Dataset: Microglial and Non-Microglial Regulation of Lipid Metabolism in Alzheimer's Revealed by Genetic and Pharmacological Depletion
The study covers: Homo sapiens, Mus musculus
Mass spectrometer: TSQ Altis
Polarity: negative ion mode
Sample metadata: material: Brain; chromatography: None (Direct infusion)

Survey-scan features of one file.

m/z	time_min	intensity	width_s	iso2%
628.2	0.36	7.7e4	19	-
879.8	0.36	7.3e4	4	-
690.9	0.36	7.2e4	11	-
967.3	0.36	6.4e4	13	-
900.8	0.36	6.4e4	9	-
622.2	0.36	6.4e4	7	-
939.0	0.36	6.4e4	7	-
824.9	0.36	5.9e4	7	-
959.7	0.36	5.4e4	18	-
915.4	0.36	4.7e4	7	-
757.7	0.37	9.9e4	27	-
820.2	0.37	9.4e4	4	-
638.7	0.37	9.3e4	38	-
780.5	0.37	9.0e4	22	-
704.3	0.37	8.3e4	10	-
682.1	0.37	8.3e4	10	-
803.4	0.37	8.1e4	12	-
649.9	0.37	7.6e4	10	-
702.0	0.37	7.6e4	5	-
676.2	0.37	7.5e4	23	-
719.4	0.37	7.4e4	6	-
647.9	0.37	7.3e4	20	-
938.1	0.37	7.2e4	10	-
995.1	0.37	6.6e4	14	-
949.1	0.37	6.6e4	29	-
658.0	0.37	6.6e4	9	-
972.0	0.37	4.8e4	8	-
729.4	0.39	1.2e5	26	-
689.1	0.39	1.1e5	6	-
776.7	0.39	1.1e5	6	-
779.9	0.39	9.6e4	9	-
857.5	0.39	9.5e4	26	-
862.2	0.39	9.2e4	9	-
671.0	0.39	9.2e4	10	-
681.0	0.39	9.0e4	14	-
903.8	0.39	8.0e4	2	-
869.2	0.39	7.6e4	9	-
944.0	0.39	6.8e4	6	-
893.8	0.39	6.4e4	8	-
614.0	0.39	6.1e4	20	-
980.4	0.39	5.8e4	26	-
886.1	0.40	1.3e5	4	-
762.0	0.40	1.2e5	4	-
816.8	0.40	1.1e5	11	-
699.2	0.40	8.8e4	11	-
742.2	0.40	8.5e4	7	-
876.2	0.40	7.8e4	14	-
732.4	0.40	7.7e4	11	-
859.5	0.40	7.5e4	20	-
715.9	0.40	7.4e4	17	-
695.1	0.40	6.8e4	7	-
917.2	0.40	6.4e4	17	-
998.7	0.40	5.2e4	8	-
793.5	0.41	1.2e5	18	-
682.9	0.41	1.0e5	15	-
866.6	0.41	9.5e4	19	-
897.3	0.41	8.6e4	5	-
656.6	0.41	8.1e4	6	-
643.3	0.41	8.1e4	26	-
609.0	0.41	7.8e4	6	-
908.0	0.41	7.6e4	8	-
849.2	0.41	7.6e4	8	-
616.5	0.41	7.1e4	10	-
623.8	0.41	4.7e4	14	-
740.4	0.43	1.0e5	18	-
754.6	0.43	9.2e4	17	-
688.1	0.43	9.2e4	5	-
683.8	0.43	9.0e4	23	-
758.7	0.43	8.5e4	23	-
799.7	0.43	8.4e4	11	-
659.6	0.43	7.8e4	10	-
879.4	0.43	7.6e4	23	-
734.5	0.43	7.3e4	22	-
602.0	0.43	6.9e4	6	-
995.7	0.43	6.5e4	12	-
932.8	0.43	6.3e4	11	-
644.4	0.43	5.7e4	30	-
884.5	0.44	1.1e5	14	-
760.9	0.44	1.1e5	19	-
932.3	0.44	1.1e5	10	-
718.1	0.44	9.3e4	3	-
756.7	0.44	9.0e4	3	-
912.5	0.44	8.2e4	18	-
890.6	0.44	7.8e4	26	-
759.6	0.44	7.6e4	8	-
880.7	0.44	7.3e4	20	-
969.9	0.44	6.3e4	16	-
957.5	0.44	6.1e4	26	-
975.7	0.44	5.8e4	6	-
955.9	0.44	5.5e4	7	-
909.4	0.44	4.6e4	4	-
773.0	0.45	1.1e5	6	-
883.7	0.45	1.1e5	17	-
685.5	0.45	1.0e5	9	-
755.4	0.45	9.0e4	25	-
626.2	0.45	8.6e4	8	-
827.6	0.45	8.6e4	14	-
751.0	0.45	8.2e4	9	-
734.1	0.45	7.8e4	12	-
882.0	0.45	7.7e4	6	-
